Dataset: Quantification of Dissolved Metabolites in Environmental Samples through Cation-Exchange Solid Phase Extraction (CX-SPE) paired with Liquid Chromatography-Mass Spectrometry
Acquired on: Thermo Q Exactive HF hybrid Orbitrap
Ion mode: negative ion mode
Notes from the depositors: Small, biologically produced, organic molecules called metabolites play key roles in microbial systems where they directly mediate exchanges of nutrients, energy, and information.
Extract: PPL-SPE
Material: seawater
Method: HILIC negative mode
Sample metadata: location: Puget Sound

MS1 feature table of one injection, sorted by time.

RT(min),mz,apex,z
10.42,79.029,5.0e4,-
10.42,232.084,4.9e4,-
10.42,224.093,4.7e4,-
10.42,132.019,4.2e4,-
10.42,149.082,4.1e4,-
10.44,148.062,4.3e4,-
10.46,153.030,4.8e4,-
10.46,560.876,4.5e4,-
10.47,66.009,3.1e5,-
10.47,65.997,2.8e5,-
10.47,61.115,1.4e5,-
10.47,272.019,1.3e5,-
10.47,76.987,9.7e4,-
10.47,135.030,7.9e4,-
10.47,84.019,7.7e4,-
10.47,212.132,7.2e4,-
10.47,74.993,6.2e4,-
10.47,176.057,4.6e4,-
10.49,167.053,8.0e4,-
10.54,121.028,3.0e5,-
10.54,61.115,1.5e5,-
10.55,312.011,8.7e4,-
10.55,231.051,4.8e4,-
10.57,212.017,7.7e4,-
10.57,156.951,4.7e4,-
10.58,215.092,8.4e4,-
10.58,139.937,4.8e4,-
10.61,114.935,1.3e5,-
10.63,61.017,3.0e5,-
10.63,61.027,9.3e4,-
10.63,94.930,5.8e4,-
10.65,61.998,7.2e4,-
10.65,128.034,6.8e4,-
10.65,141.030,5.8e4,-
10.65,95.028,4.8e4,-
10.66,199.024,4.5e4,-
10.66,145.983,4.0e4,-
10.68,369.119,4.0e4,-
10.69,126.030,5.5e4,-
10.69,94.997,4.8e4,-
10.71,180.077,4.7e4,-
10.71,93.045,4.5e4,-
10.73,339.904,7.0e4,-
10.73,209.009,4.2e4,-
10.74,61.027,8.0e4,-
10.76,227.076,5.3e4,-
10.77,283.082,4.3e4,-
10.79,311.169,2.7e5,-
10.79,187.061,2.6e5,-
10.79,325.185,2.4e5,-
10.79,80.011,2.2e5,-
10.79,71.013,1.6e5,-
10.79,115.075,1.4e5,-
10.79,297.153,1.1e5,-
10.79,339.200,1.1e5,-
10.79,473.283,9.0e4,-
10.79,94.997,5.4e4,-
10.79,243.088,4.4e4,-
10.81,122.071,5.3e4,-
10.82,138.019,1.6e5,-
10.82,114.935,1.2e5,-
10.82,78.973,5.3e4,-
10.82,213.040,5.0e4,-
10.82,193.014,4.5e4,-
10.82,301.093,4.1e4,-
10.84,61.027,8.0e4,-
10.84,211.912,5.0e4,-
10.84,377.983,4.1e4,-
10.84,94.931,4.1e4,-
10.85,167.053,6.1e4,-
10.85,243.051,5.4e4,-
10.90,141.066,4.5e4,-
10.92,144.056,1.9e5,-
10.92,155.035,5.9e4,-
10.92,115.029,5.5e4,-
10.92,148.062,4.3e4,-
10.92,227.105,4.2e4,-
10.93,61.017,3.1e5,-
10.93,76.003,6.7e4,-
10.93,212.875,6.3e4,-
10.93,233.155,5.3e4,-
10.93,159.030,5.3e4,-
10.93,212.236,4.4e4,-
10.93,127.014,4.3e4,-
10.93,116.034,4.3e4,-
10.93,252.100,4.0e4,-
10.95,61.115,1.6e5,-
10.97,114.935,1.2e5,-
10.97,230.105,6.4e4,-
10.97,153.030,4.3e4,-
10.97,132.019,4.1e4,-
10.98,61.017,1.5e5,-
10.98,127.039,4.2e4,-
10.98,311.902,4.1e4,-
10.98,233.067,4.0e4,-
11.00,96.984,2.8e5,-
11.02,170.046,4.8e4,-
11.02,111.008,4.5e4,-
11.02,370.869,4.2e4,-
11.03,157.011,4.9e4,-
